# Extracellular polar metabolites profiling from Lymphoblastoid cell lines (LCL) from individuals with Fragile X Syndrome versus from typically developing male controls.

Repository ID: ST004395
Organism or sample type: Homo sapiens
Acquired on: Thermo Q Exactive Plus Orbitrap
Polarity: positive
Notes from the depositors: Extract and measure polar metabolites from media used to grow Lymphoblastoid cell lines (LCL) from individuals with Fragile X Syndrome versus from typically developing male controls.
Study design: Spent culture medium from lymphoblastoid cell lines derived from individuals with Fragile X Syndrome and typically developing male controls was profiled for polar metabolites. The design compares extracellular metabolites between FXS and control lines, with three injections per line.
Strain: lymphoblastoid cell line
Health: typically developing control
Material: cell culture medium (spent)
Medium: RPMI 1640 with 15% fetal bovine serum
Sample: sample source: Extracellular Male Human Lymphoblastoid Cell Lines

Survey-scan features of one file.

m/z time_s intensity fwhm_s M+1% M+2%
160.133 8 2.6e4 7 - -
150.991 8 2.6e4 36 - -
146.081 8 2.5e4 12 - -
186.196 8 2.2e4 20 - -
104.107 9 3.1e5 31 - -
170.129 9 2.1e4 16 - -
174.149 11 2.7e4 9 - -
142.159 12 3.5e4 12 - -
255.111 12 2.6e4 13 - -
144.077 15 3.2e4 23 - -
71.069 15 2.5e4 7 - -
105.111 15 2.0e4 13 - -
140.143 16 3.9e4 34 - -
178.086 16 2.4e4 19 - -
130.154 18 5.9e4 20 - -
179.118 18 3.2e4 16 - -
206.025 18 2.5e4 16 - -
74.102 18 2.4e4 10 - -
147.080 18 2.3e4 15 - -
152.143 19 2.8e4 16 - -
125.038 21 2.5e4 19 - -
133.105 21 2.4e4 15 - -
152.118 22 2.8e4 15 - -
327.300 22 2.7e4 18 - -
686.200 22 2.7e4 25 - -
71.050 22 2.6e4 12 - -
168.066 22 2.6e4 22 - -
204.223 24 2.8e4 18 - -
88.079 24 2.5e4 10 - -
492.404 24 2.3e4 23 - -
164.143 25 3.0e4 15 - -
139.061 25 2.6e4 13 - -
205.108 27 2.9e4 42 - -
425.446 27 2.9e4 16 - -
212.091 27 2.8e4 12 - -
160.133 27 2.5e4 10 - -
135.080 27 2.4e4 67 - -
226.180 27 2.1e4 15 - -
149.096 28 2.9e4 60 - -
126.074 30 2.2e4 19 - -
202.207 30 2.0e4 15 - -
160.109 31 3.9e4 96 - -
231.206 31 2.4e4 9 - -
130.154 32 8.8e4 19 - -
124.039 32 3.3e4 45 - -
184.108 32 3.0e4 36 - -
160.097 32 2.9e4 15 - -
202.212 34 3.4e4 23 - -
125.090 34 3.1e4 22 - -
208.133 34 2.6e4 9 - -
154.061 35 2.9e4 39 - -
902.813 35 2.6e4 13 - -
145.108 37 3.4e4 60 - -
91.095 37 2.5e4 7 - -
133.076 37 2.4e4 28 - -
253.923 37 2.3e4 16 - -
105.070 37 2.3e4 16 - -
360.362 38 3.8e4 23 - -
215.175 38 2.7e4 41 - -
152.093 38 2.6e4 34 - -
250.051 38 2.6e4 13 - -
130.155 40 8.0e4 10 - -
140.118 40 2.6e4 19 - -
204.124 41 2.5e4 20 - -
283.175 43 3.6e4 47 - -
152.107 43 2.8e4 32 - -
206.103 43 2.6e4 9 - -
121.040 44 3.0e4 31 - -
168.138 44 2.2e4 12 - -
130.164 46 9.9e4 41 - -
170.064 46 2.8e4 22 - -
113.112 46 2.8e4 61 - -
327.300 46 2.7e4 29 - -
142.159 46 2.5e4 19 - -
195.138 46 2.2e4 23 - -
768.575 46 2.1e4 20 - -
158.129 47 2.7e4 7 - -
340.393 47 2.7e4 29 - -
150.112 47 2.4e4 20 - -
130.154 48 1.1e5 38 - -
130.166 48 5.5e4 32 - -
215.154 48 2.9e4 19 - -
133.105 48 2.5e4 9 - -
286.237 48 2.3e4 16 - -
132.149 50 3.8e4 57 - -
105.070 50 2.2e4 19 - -
111.075 50 2.0e4 10 - -
130.155 51 1.0e5 15 - -
156.042 51 3.7e4 9 - -
99.100 51 2.8e4 16 - -
436.341 51 2.4e4 23 - -
610.183 51 2.2e4 15 - -
314.268 53 3.2e4 25 - -
83.050 53 2.5e4 16 - -
878.812 53 2.5e4 20 - -
140.069 53 2.5e4 31 - -
197.153 53 2.3e4 10 - -
210.124 53 2.2e4 29 - -
680.478 54 3.7e4 13 - -
178.159 54 2.5e4 13 - -
200.128 54 2.3e4 10 - -
90.092 56 3.4e5 29 - -
253.923 56 2.6e4 23 - -
116.053 56 2.5e4 7 - -
216.124 57 2.7e4 36 - -
187.098 57 2.7e4 35 - -
760.218 57 2.3e4 16 - -
120.056 59 2.1e4 15 - -
196.064 59 2.1e4 13 - -
207.124 60 2.8e4 18 - -
225.123 60 2.7e4 57 - -
212.164 60 2.6e4 51 - -
162.907 60 2.6e4 56 - -
150.991 60 2.5e4 12 - -
230.248 62 2.7e4 16 - -
311.305 62 2.3e4 6 - -
194.905 63 3.2e4 70 - -
218.103 63 2.6e4 9 - -
876.798 63 2.5e4 36 - -
170.100 65 2.9e4 32 - -
164.143 65 2.7e4 12 - -
205.086 65 2.1e4 19 - -
133.076 66 2.5e4 7 - -
135.092 66 2.1e4 15 - -
178.119 66 2.1e4 35 - -
90.092 67 3.8e5 47 - -
168.946 67 3.9e4 96 - -
179.118 67 3.5e4 57 - -
164.107 67 3.5e4 54 - -
161.082 67 3.2e4 109 - -
176.143 67 3.1e4 45 - -
134.096 67 3.0e4 73 - -
228.123 67 3.0e4 25 - -
88.051 67 2.5e4 12 - -
100.040 69 3.7e4 96 - -
296.045 69 2.9e4 28 - -
146.081 69 2.8e4 57 - -
371.162 69 2.2e4 20 - -
156.042 70 3.3e4 12 - -
319.895 70 3.2e4 98 - -
250.051 70 2.8e4 29 - -
710.516 70 2.7e4 16 - -
224.881 72 4.3e4 102 - -
344.227 72 3.1e4 73 - -
340.393 72 3.1e4 25 - -
129.102 73 4.2e5 6 - -
156.149 73 2.0e5 6 - -
168.113 73 1.6e5 6 - -
130.097 73 1.5e5 6 - -
212.212 73 1.4e5 6 - -
145.097 73 1.3e5 6 - -
117.066 73 1.2e5 6 - -
185.165 73 1.1e5 7 - -
127.123 73 1.1e5 15 - -
155.092 73 9.7e4 9 - -
169.108 73 9.6e4 10 - -
103.087 73 9.5e4 7 - -
169.170 73 9.1e4 7 - -
165.113 73 9.0e4 31 - -
116.082 73 6.9e4 7 - -
141.077 73 6.9e4 6 - -
182.129 73 6.7e4 10 - -
185.184 73 6.4e4 4 - -
170.129 73 6.2e4 12 - -
184.108 73 6.0e4 13 - -
198.123 73 6.0e4 10 - -
144.113 73 5.8e4 22 - -
186.124 73 5.3e4 19 - -
131.081 73 5.3e4 12 - -
152.118 73 4.8e4 28 - -
158.129 73 4.3e4 25 - -
220.119 73 4.3e4 22 - -
170.117 73 4.2e4 83 - -
99.067 73 4.1e4 70 - -
240.170 73 4.1e4 15 - -
144.077 73 3.8e4 25 - -
186.112 73 3.8e4 28 - -
201.160 73 3.7e4 38 - -
203.121 73 3.7e4 29 - -
170.165 73 3.4e4 15 - -
259.201 73 3.4e4 10 - -
174.149 73 3.3e4 93 - -
209.103 73 3.2e4 12 - -
154.053 73 3.2e4 18 - -
114.104 73 3.1e4 54 - -
200.128 73 3.1e4 12 - -
218.211 73 3.0e4 56 - -
207.017 73 3.0e4 42 - -
133.133 73 2.9e4 16 - -
206.103 73 2.9e4 39 - -
172.146 73 2.9e4 12 - -
153.113 73 2.9e4 44 - -
196.108 73 2.8e4 91 - -
140.037 73 2.8e4 20 - -
203.183 73 2.7e4 50 - -
116.962 73 2.7e4 10 - -
186.149 73 2.6e4 7 - -
360.362 73 2.6e4 22 - -
475.315 73 2.6e4 9 - -
183.088 73 2.6e4 35 - -
